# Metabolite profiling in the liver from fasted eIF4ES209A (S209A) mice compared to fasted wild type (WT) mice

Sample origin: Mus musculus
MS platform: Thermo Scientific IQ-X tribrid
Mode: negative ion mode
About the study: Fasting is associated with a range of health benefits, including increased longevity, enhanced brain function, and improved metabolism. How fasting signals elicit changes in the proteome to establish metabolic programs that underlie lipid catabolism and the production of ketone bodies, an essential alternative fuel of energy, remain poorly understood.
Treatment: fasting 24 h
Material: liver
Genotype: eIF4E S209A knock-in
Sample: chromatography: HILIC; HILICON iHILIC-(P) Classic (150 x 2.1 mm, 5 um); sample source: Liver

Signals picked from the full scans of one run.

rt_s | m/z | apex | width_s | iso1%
524 | 426.022 | 6.3e6 | 9 | 11
524 | 292.924 | 1.4e6 | 9 | 1
524 | 346.056 | 5.3e5 | 11 | 11
524 | 523.999 | 4.5e5 | 7 | 12
526 | 78.959 | 7.1e6 | 6 | 0
526 | 333.059 | 6.1e5 | 9 | 10
532 | 133.014 | 1.4e7 | 14 | 4
532 | 96.970 | 4.5e6 | 6 | -
534 | 115.004 | 3.0e6 | 11 | 4
534 | 275.022 | 7.0e5 | 8 | 9
534 | 322.045 | 3.0e5 | 9 | 10
538 | 259.022 | 1.8e6 | 8 | 7
538 | 89.024 | 9.3e5 | 15 | 3
538 | 207.015 | 7.1e5 | 11 | 7
538 | 423.023 | 4.1e5 | 6 | 14
538 | 71.014 | 3.7e5 | 9 | 4
538 | 349.022 | 3.1e5 | 8 | 11
538 | 356.999 | 2.6e5 | 6 | 9
540 | 135.030 | 2.3e6 | 15 | 4
540 | 115.004 | 9.8e5 | 6 | -
540 | 195.992 | 3.0e5 | 8 | 3
541 | 152.986 | 9.9e5 | 9 | 3
544 | 96.970 | 2.7e6 | 25 | -
544 | 445.053 | 1.3e6 | 9 | 12
544 | 78.959 | 8.7e5 | 19 | -
547 | 629.135 | 5.0e5 | 9 | 22
549 | 289.033 | 1.0e6 | 8 | 8
550 | 89.024 | 5.1e5 | 6 | -
550 | 101.024 | 5.1e5 | 6 | -
555 | 565.048 | 6.2e6 | 11 | 18
555 | 282.020 | 9.4e5 | 9 | 18
555 | 668.148 | 2.9e5 | 8 | 24
561 | 78.959 | 5.2e5 | 6 | -
564 | 362.051 | 4.2e6 | 9 | 11
564 | 209.030 | 3.5e5 | 8 | 7
564 | 180.522 | 3.1e5 | 8 | -
567 | 268.050 | 2.7e5 | 10 | 9
569 | 168.981 | 1.1e6 | 8 | 3
569 | 402.995 | 8.3e5 | 10 | 10
572 | 259.022 | 1.1e6 | 10 | 6
577 | 505.988 | 1.4e6 | 10 | 12
577 | 527.958 | 5.3e5 | 10 | 24
577 | 263.475 | 5.3e5 | 10 | 22
577 | 78.959 | 5.3e5 | 22 | -
577 | 309.087 | 3.7e5 | 10 | 9
580 | 426.022 | 2.5e5 | 14 | 12
582 | 146.046 | 9.6e5 | 8 | 5
582 | 190.036 | 4.5e5 | 8 | 7
585 | 742.068 | 1.4e6 | 10 | 25
585 | 309.507 | 3.9e5 | 8 | 5
587 | 184.986 | 6.9e5 | 11 | 3
588 | 96.970 | 8.8e5 | 8 | -
588 | 88.988 | 4.7e5 | 11 | 2
588 | 138.971 | 4.3e5 | 10 | 2
590 | 351.057 | 2.3e6 | 8 | 13
590 | 325.520 | 1.3e6 | 9 | 5
590 | 652.046 | 1.2e6 | 11 | 19
590 | 326.021 | 2.5e5 | 9 | 25
592 | 121.041 | 4.3e5 | 67 | -
593 | 282.953 | 2.5e5 | 9 | 4
595 | 96.960 | 7.2e6 | 6 | 0
595 | 665.069 | 4.1e5 | 11 | 21
595 | 332.031 | 2.6e5 | 14 | 21
595 | 387.035 | 2.5e5 | 8 | 11
596 | 194.927 | 4.7e6 | 6 | -
596 | 196.923 | 4.3e5 | 6 | -
599 | 96.960 | 6.7e6 | 6 | 0
601 | 709.112 | 6.1e5 | 8 | 27
602 | 611.144 | 9.7e6 | 8 | 25
602 | 305.069 | 6.0e6 | 8 | 25
602 | 306.067 | 4.5e5 | 8 | 24
602 | 290.088 | 3.9e5 | 6 | 12
602 | 173.009 | 3.3e5 | 11 | 8
602 | 129.019 | 2.4e5 | 11 | 5
607 | 78.959 | 6.0e5 | 11 | -
607 | 166.975 | 4.4e5 | 8 | 4
608 | 96.970 | 6.3e5 | 119 | -
611 | 773.198 | 2.8e5 | 9 | 33
615 | 191.020 | 1.1e7 | 11 | 7
615 | 535.085 | 2.9e6 | 8 | 40
615 | 111.009 | 1.8e6 | 12 | 5
615 | 356.387 | 7.2e5 | 8 | 41
622 | 604.070 | 3.6e5 | 8 | 20
627 | 175.025 | 3.4e5 | 9 | 7
630 | 205.035 | 3.0e6 | 9 | 8
635 | 235.046 | 4.4e5 | 8 | 9
641 | 89.024 | 5.6e5 | 74 | -
644 | 91.022 | 4.0e5 | 113 | -
649 | 253.039 | 4.8e5 | 8 | 9
649 | 422.087 | 2.4e5 | 9 | 16
652 | 230.530 | 3.7e5 | 9 | 16
652 | 462.066 | 2.9e5 | 8 | 15
663 | 101.024 | 3.8e5 | 27 | -
676 | 165.019 | 2.8e5 | 142 | -
678 | 101.024 | 3.7e5 | 8 | -
679 | 89.024 | 5.3e5 | 73 | -
687 | 116.929 | 3.5e5 | 6 | -
689 | 225.007 | 3.1e5 | 8 | 7
704 | 91.022 | 4.4e5 | 74 | -
706 | 101.024 | 3.5e5 | 28 | -
